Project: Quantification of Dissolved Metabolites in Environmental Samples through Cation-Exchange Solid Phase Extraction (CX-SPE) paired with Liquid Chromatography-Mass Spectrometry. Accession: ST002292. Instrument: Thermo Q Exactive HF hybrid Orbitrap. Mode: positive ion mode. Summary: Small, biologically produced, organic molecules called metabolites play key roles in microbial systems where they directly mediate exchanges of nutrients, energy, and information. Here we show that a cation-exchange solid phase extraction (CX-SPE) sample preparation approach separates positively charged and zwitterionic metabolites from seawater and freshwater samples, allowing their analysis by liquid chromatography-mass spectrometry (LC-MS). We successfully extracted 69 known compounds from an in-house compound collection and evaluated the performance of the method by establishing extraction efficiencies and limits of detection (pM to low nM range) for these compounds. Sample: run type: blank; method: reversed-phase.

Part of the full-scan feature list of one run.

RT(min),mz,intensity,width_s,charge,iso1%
2.50,298.042,8.9e4,107,-,-
2.50,153.055,1.3e5,6,-,-
2.52,166.050,1.3e5,8,-,-
2.52,290.175,8.3e4,4,-,-
2.52,250.144,5.4e5,4,1,15
2.52,110.522,1.4e5,3,-,-
2.52,153.001,1.4e5,6,-,-
2.52,222.113,1.2e5,16,-,-
2.52,150.055,9.8e4,8,-,-
2.53,187.144,1.3e5,3,-,-
2.53,244.100,1.1e5,5,-,-
2.53,135.044,3.0e5,6,-,-
2.53,180.102,2.7e5,5,1,14
2.53,99.014,1.0e5,8,-,-
2.55,110.522,1.5e5,2,-,-
2.55,183.989,9.0e4,27,-,-
2.56,147.042,1.1e5,4,-,-
2.56,196.133,2.2e5,7,-,-
2.56,390.080,1.5e5,4,-,-
2.57,210.149,3.1e5,9,1,13
2.57,349.053,2.1e5,5,1,16
2.57,367.064,9.0e4,5,-,-
2.57,245.186,8.2e4,5,-,-
2.59,149.045,9.6e4,5,-,-
2.59,167.056,1.7e5,4,-,-
2.60,195.138,1.1e5,4,-,-
2.61,230.175,2.0e5,5,1,16
2.61,143.107,1.1e5,5,-,-
2.61,132.102,2.6e5,5,-,-
2.62,90.056,1.8e5,5,-,-
2.62,266.175,1.6e5,6,-,-
2.62,110.522,1.3e5,5,-,-
2.62,219.171,1.2e5,4,-,-
2.62,99.014,8.8e4,3,-,-
2.65,211.133,2.3e5,6,-,-
2.65,123.117,1.4e5,6,-,-
2.65,145.134,1.3e5,5,-,-
2.65,129.091,1.3e5,12,-,-
2.65,236.165,9.6e4,12,-,-
2.66,296.222,1.3e5,4,-,-
2.66,302.175,1.2e5,4,-,-
2.66,139.112,8.4e4,8,-,-
2.66,256.154,3.0e5,4,1,14
2.66,129.052,1.4e5,239,-,-
2.66,110.009,8.7e4,158,-,-
2.68,219.113,1.2e5,4,-,-
2.68,278.212,1.1e5,4,-,-
2.68,298.201,8.3e4,5,-,-
2.69,166.086,2.3e5,11,-,-
2.69,262.111,1.5e5,8,-,-
2.69,155.107,1.5e5,6,-,-
2.71,110.522,1.6e5,5,-,-
2.73,221.092,1.0e5,4,-,-
2.74,169.142,1.4e5,11,-,-
2.75,111.081,1.6e5,11,-,-
2.75,110.522,1.5e5,5,-,-
2.75,109.065,1.5e5,6,-,-
2.76,247.152,9.0e4,4,-,-
2.77,232.154,1.4e5,5,-,-
2.78,130.123,2.0e5,5,-,-
2.78,224.128,1.7e5,7,-,-
2.78,237.094,1.8e5,5,-,-
2.80,228.105,1.7e5,6,-,-
2.80,169.086,2.8e5,9,-,-
2.80,155.126,2.3e5,27,-,-
2.81,99.014,9.5e4,13,-,-
2.81,371.228,2.6e5,5,-,-
2.81,311.077,1.6e5,4,-,-
2.82,181.086,3.8e5,5,1,14
2.82,416.286,3.1e5,6,1,18
2.82,110.522,1.4e5,2,-,-
2.83,393.210,5.2e5,6,1,18
2.83,162.055,8.4e4,5,-,-
2.83,248.072,3.9e5,6,1,14
2.83,153.037,1.2e5,7,-,-
2.84,219.105,9.1e4,3,-,-
2.84,286.053,9.0e4,4,-,-
2.85,145.000,8.3e4,152,-,-
2.85,367.259,9.1e4,3,-,-
2.86,397.216,1.1e5,4,-,-
2.86,185.130,1.0e5,4,-,-
2.86,110.522,1.5e5,2,-,-
2.87,206.115,1.1e5,4,-,-
2.87,207.113,1.2e5,7,-,-
2.88,171.102,1.3e5,11,-,-
2.88,153.091,1.8e5,11,-,-
2.89,111.044,1.1e5,5,-,-
2.90,402.234,1.8e5,4,1,18
2.90,191.082,1.5e5,4,-,-
2.92,110.522,1.3e5,2,-,-
2.93,177.055,2.4e5,18,-,-
2.93,236.128,2.1e5,5,1,16
2.93,147.055,1.7e5,5,-,-
2.93,151.075,1.3e5,9,-,-
2.93,167.963,9.2e4,151,-,-
2.93,196.133,4.3e5,10,1,12
2.94,136.039,1.4e5,5,-,-
2.94,222.149,3.4e5,8,1,15
2.94,234.149,1.0e5,13,-,-
2.95,222.499,8.3e4,27,-,-
2.95,145.122,1.5e5,5,-,-
2.95,110.522,1.2e5,3,-,-
2.95,186.044,9.0e4,4,-,-
2.96,247.085,3.8e5,4,1,9
2.96,101.097,1.7e5,5,-,-
2.96,252.198,1.6e5,4,-,-
2.97,142.070,3.0e5,4,-,-
2.97,201.089,1.1e5,4,-,-
2.97,130.562,3.3e5,4,-,-
2.99,211.144,1.2e5,4,-,-
2.99,188.128,8.6e4,6,-,-
3.00,228.102,3.1e5,5,1,19
3.01,110.522,1.4e5,3,-,-
3.01,151.091,1.2e5,2,-,-
3.02,207.102,1.0e5,5,-,-
3.03,212.128,8.6e4,15,-,-
3.03,268.154,1.2e5,7,-,-
3.03,99.014,1.0e5,19,-,-
3.03,170.081,9.7e4,4,-,-
3.04,151.092,1.9e5,4,1,15
3.04,248.165,1.4e5,5,-,-
3.05,150.085,5.7e5,4,-,-
3.05,197.097,2.4e5,4,-,-
3.06,260.151,1.4e5,37,-,-
3.06,129.055,1.1e5,4,-,-
3.06,147.102,8.8e4,5,-,-
3.06,186.113,8.2e4,6,-,-
3.07,158.063,2.8e5,5,-,-
3.07,101.060,1.1e5,7,-,-
3.07,219.141,8.8e4,5,-,-
3.08,110.522,1.6e5,4,-,-
3.08,194.081,8.9e4,5,-,-
3.09,147.055,1.4e5,4,-,-
3.10,207.159,1.0e5,10,-,-
3.11,95.086,3.1e5,5,-,-
3.13,143.107,1.4e5,6,-,-
3.13,110.522,1.4e5,5,-,-
3.13,170.118,1.2e5,9,-,-
3.13,153.001,1.7e5,4,-,-
3.13,141.091,1.4e5,16,-,-
3.13,274.144,1.3e5,6,-,-
3.13,206.118,1.2e5,7,-,-
3.13,167.070,8.9e4,6,-,-
3.14,125.096,1.2e5,7,-,-
3.15,192.066,2.7e5,5,-,-
3.15,174.055,1.3e5,4,-,-
3.16,119.049,8.2e4,5,-,-
3.16,232.154,1.1e5,7,-,-
3.17,147.044,4.1e5,5,1,10
3.17,215.090,4.1e5,75,-,-
3.17,217.126,3.1e5,10,-,-
3.19,228.102,1.1e5,6,-,-
3.19,152.036,8.3e4,8,-,-
3.19,222.149,9.2e4,1,-,-
3.21,258.116,3.1e5,4,1,14
3.21,262.111,1.5e5,6,-,-
3.21,222.149,8.6e4,2,-,-
3.22,120.056,1.4e5,3,-,-
3.22,99.014,9.3e4,7,-,-
3.22,136.076,1.3e5,7,-,-
3.23,129.128,9.8e4,5,-,-
3.24,110.522,1.4e5,2,-,-
3.25,157.047,2.1e5,157,-,-
3.26,130.123,2.8e5,6,-,-
3.26,110.522,1.5e5,2,-,-
3.26,182.118,2.2e5,8,-,-
3.26,447.347,8.7e4,42,-,-
3.27,135.081,1.0e5,5,-,-
3.28,178.086,8.6e4,12,-,-
3.28,302.175,3.8e5,6,1,26
3.29,188.071,9.8e4,5,-,-
3.29,264.123,9.6e4,5,-,-
3.30,110.522,1.5e5,3,-,-
3.31,166.123,1.5e5,14,-,-
3.32,136.102,1.1e5,2,-,-
3.34,216.096,3.0e5,95,-,-
3.34,270.113,1.1e5,4,-,-
3.35,121.089,1.5e5,10,-,-
3.35,149.060,1.2e5,6,-,-
3.36,258.116,1.6e5,4,-,-
3.36,168.102,9.8e4,5,-,-
3.36,160.073,8.7e4,9,-,-
3.38,250.144,1.0e5,8,-,-
3.39,145.134,5.6e5,5,1,8
3.39,164.071,1.3e5,5,-,-
3.40,227.184,2.5e5,7,-,-
3.40,102.533,8.3e4,5,-,-
3.41,249.170,9.6e4,7,-,-
3.41,271.152,1.5e5,9,-,-
3.42,210.538,1.3e5,4,2,31
3.42,322.051,4.1e5,4,1,21
3.43,231.051,9.7e4,3,-,-
3.45,183.048,1.4e5,4,-,-
3.46,280.191,2.4e5,5,1,15
3.47,227.070,2.1e5,4,-,-
3.48,99.014,9.6e4,21,-,-
3.48,230.118,1.0e5,7,-,-
3.49,188.563,2.5e5,46,-,-
3.49,197.081,1.0e5,4,-,-
3.51,173.071,2.2e5,5,-,-
3.51,110.522,1.8e5,11,-,-
3.52,167.070,1.3e5,5,-,-
3.52,135.117,8.3e4,5,-,-
3.52,151.075,8.3e4,8,-,-
3.53,255.944,1.9e5,208,-,-
3.54,158.064,3.2e5,6,-,-
3.54,252.159,3.0e5,4,1,12
3.54,181.050,8.4e4,5,-,-
3.55,125.096,1.2e5,4,-,-
3.55,166.086,1.1e5,5,-,-
3.55,135.044,2.9e5,4,-,-
3.55,333.589,1.1e5,3,-,-
3.55,224.165,1.1e5,9,-,-
3.56,143.107,1.4e5,4,-,-
3.56,296.243,3.0e5,8,1,20
3.56,338.025,2.6e5,4,1,21
3.56,171.993,2.5e5,312,-,-
3.56,222.501,1.5e5,3,-,-
3.56,285.045,1.2e5,3,-,-
3.56,290.175,1.1e5,10,-,-
3.56,185.559,9.7e4,5,-,-
3.57,208.036,4.3e5,3,2,13
3.57,176.014,3.0e5,296,-,-
3.57,185.023,2.2e5,15,-,-
3.57,254.070,1.8e5,3,-,-
3.57,299.795,1.4e5,2,-,-
3.57,175.097,1.4e5,4,-,-
3.57,345.127,1.2e5,4,-,-
3.57,91.028,1.1e5,102,-,-
3.57,218.097,1.1e5,3,-,-
3.57,102.533,1.0e5,6,-,-
3.57,288.144,9.4e4,5,-,-
3.57,300.340,9.0e4,3,-,-
3.57,219.104,2.9e5,3,1,25
3.57,179.037,2.4e5,342,-,-
3.57,218.524,2.2e5,3,2,22
3.57,382.989,1.9e5,3,-,-
3.57,157.086,1.9e5,4,-,-
3.57,243.044,1.9e5,4,-,-
3.57,148.052,1.8e5,3,-,-
3.57,235.097,1.8e5,5,-,-
3.57,228.105,1.7e5,4,-,-
3.57,168.565,1.3e5,4,-,-
3.57,299.061,1.2e5,3,-,-
3.57,298.722,1.0e5,3,-,-
3.57,301.425,9.9e4,3,-,-
3.57,190.025,8.9e4,3,-,-
3.58,157.134,1.8e5,5,-,-
3.58,222.503,1.2e5,3,-,-
3.58,234.034,8.3e4,3,-,-
3.58,207.102,2.2e5,4,-,-
3.58,150.091,1.1e5,5,-,-
3.59,99.532,2.8e5,155,-,-
3.59,220.133,8.4e4,7,-,-
3.59,253.107,4.2e5,5,1,12
3.59,271.118,3.6e5,5,-,-
3.59,196.063,1.6e5,6,-,-
3.61,278.139,9.7e4,5,-,-
3.61,242.139,2.8e5,4,1,13
3.61,218.081,8.9e4,5,-,-
3.62,110.522,2.2e5,7,-,-
3.62,161.060,1.2e5,4,-,-
3.62,202.144,9.5e4,4,-,-
3.63,223.097,8.2e4,7,-,-
3.64,136.076,1.4e5,6,-,-
3.65,206.118,1.5e5,6,-,-
3.65,460.312,1.5e5,5,1,28
3.65,415.254,1.3e5,4,-,-
3.65,437.236,3.0e5,5,-,-
3.66,188.563,2.5e5,4,2,16
3.66,113.060,1.3e5,5,-,-
3.67,200.128,2.4e5,4,-,-
3.68,99.014,1.0e5,7,-,-
3.69,325.093,9.1e4,4,-,-
3.69,130.123,1.8e5,5,-,-
3.69,191.070,1.0e5,6,-,-
3.69,294.170,9.0e4,6,-,-
3.70,313.049,3.0e5,3,-,-
3.71,446.260,2.1e5,3,1,20
3.71,260.128,1.1e5,3,-,-
3.72,204.139,1.6e5,4,-,-
3.72,102.533,1.0e5,6,-,-
3.72,165.091,1.2e5,11,-,-
3.73,234.134,5.2e5,4,-,-
3.73,173.081,3.8e5,2,-,-
3.73,195.088,2.0e5,249,-,-
3.73,279.171,9.9e4,4,-,-
3.73,111.044,9.2e4,5,-,-
3.74,239.089,4.7e5,4,1,9
3.74,155.070,1.2e5,5,-,-
3.74,233.129,1.1e5,4,-,-
3.75,198.095,1.1e5,5,-,-
3.76,300.123,1.1e5,7,-,-
3.76,181.086,1.2e5,5,-,-
3.77,164.071,1.8e5,4,-,-
3.77,317.030,1.5e5,3,-,-
3.77,232.133,1.2e5,4,-,-
3.77,190.086,1.0e5,3,-,-
3.78,151.039,2.0e5,4,-,-
3.79,183.102,3.9e5,4,1,13
3.79,166.123,1.6e5,7,-,-
3.79,222.502,9.0e4,9,-,-
3.80,99.014,9.8e4,5,-,-
3.81,161.057,2.1e5,5,-,-
3.81,266.175,2.0e5,5,-,-
3.81,208.133,1.7e5,11,-,-
3.81,102.533,1.0e5,5,-,-
3.81,215.146,8.9e4,7,-,-
3.81,310.238,8.5e4,5,-,-
3.82,323.077,1.4e5,4,-,-
3.83,233.157,2.4e5,7,-,-
3.83,161.100,1.7e5,11,-,-
3.83,246.170,9.1e4,6,-,-
3.85,167.549,2.3e5,129,-,-
3.85,260.165,1.8e5,5,1,22
3.85,222.503,8.7e4,2,-,-
3.85,188.564,3.5e5,11,-,-
3.85,180.066,1.5e5,3,-,-
3.85,225.112,1.2e5,6,-,-
3.87,236.113,4.2e5,4,1,10
3.87,188.564,3.7e5,6,-,-
3.87,159.065,2.6e5,4,-,-
3.87,264.144,1.6e5,4,-,-
3.87,210.538,3.1e5,3,2,29
3.87,231.051,2.8e5,3,2,28
3.87,219.544,1.8e5,3,2,29
3.88,131.107,1.3e5,4,-,-
3.88,241.068,9.9e4,4,-,-
3.88,410.164,8.5e4,3,-,-
3.88,213.110,3.8e5,4,-,-
3.88,172.956,3.6e5,362,-,-
3.88,127.016,1.2e5,4,-,-
3.88,314.175,9.6e4,4,-,-
3.88,227.983,8.7e4,212,-,-
3.89,236.186,5.1e5,4,1,10
3.89,155.047,3.0e5,4,-,-
3.89,208.154,2.2e5,4,-,-
3.90,101.060,5.3e5,4,-,-
3.90,228.136,1.7e5,4,-,-
3.90,210.110,1.5e5,4,-,-
3.90,162.055,1.5e5,4,-,-
3.90,205.060,1.0e5,4,-,-
3.90,233.186,3.4e5,4,-,-
3.90,172.133,3.2e5,10,1,12
3.90,167.107,1.9e5,5,-,-
3.90,124.112,1.3e5,4,-,-
3.90,217.191,1.1e5,8,-,-
3.90,125.096,1.0e5,7,-,-
3.91,188.128,5.0e5,4,1,11
3.91,142.123,3.3e5,4,-,-
3.91,109.102,1.8e5,12,-,-
3.91,204.066,8.3e4,4,-,-
3.92,222.149,1.8e5,8,-,-
3.92,290.085,1.1e5,3,-,-
3.93,228.102,1.9e5,4,-,-
3.93,316.191,2.2e5,4,1,26
3.94,310.202,8.5e4,5,-,-
3.94,323.077,2.2e5,4,1,21
3.94,232.133,1.5e5,7,-,-
3.94,206.118,1.4e5,4,-,-
3.94,158.064,1.1e5,6,-,-
3.94,423.021,9.4e4,4,-,-
3.97,248.165,1.8e5,4,-,-
3.97,200.128,9.9e4,5,-,-
3.98,292.100,3.6e5,3,1,16
3.98,182.118,3.3e5,16,1,12
3.98,314.085,5.5e5,3,1,20
3.98,188.563,3.1e5,2,-,-
3.98,260.165,1.7e5,4,-,-
3.99,185.063,1.0e5,4,-,-
3.99,190.050,8.9e4,4,-,-
3.99,237.149,2.0e5,6,-,-
3.99,234.149,1.8e5,11,1,22
4.00,207.159,4.2e5,4,1,10
4.00,252.217,2.3e5,4,1,16
4.00,147.044,1.4e5,5,-,-
4.00,236.165,2.2e5,42,1,17
4.00,224.186,1.6e5,4,-,-
4.01,138.039,2.6e5,3,-,-
4.01,229.141,1.5e5,4,-,-
4.01,170.060,1.1e5,3,-,-
4.01,102.533,1.3e5,12,-,-
4.02,150.049,9.7e4,4,-,-
4.03,169.032,1.6e5,4,-,-
4.04,304.191,2.6e5,4,1,18
4.04,188.165,1.2e5,3,-,-
4.04,139.112,1.3e5,6,-,-
4.05,163.075,3.0e5,4,-,-
4.05,279.171,9.6e4,4,-,-
4.05,174.055,8.4e4,4,-,-
4.06,230.118,4.3e5,4,-,-
4.06,181.034,8.5e4,242,-,-
4.06,188.563,3.6e5,4,-,-
4.06,186.149,2.1e5,4,-,-
4.06,183.102,1.4e5,21,-,-
4.07,195.102,1.2e5,5,-,-
4.07,161.060,3.0e5,3,-,-
4.07,320.186,1.8e5,6,-,-
4.07,133.065,1.5e5,4,-,-
4.08,548.015,4.1e5,3,1,24
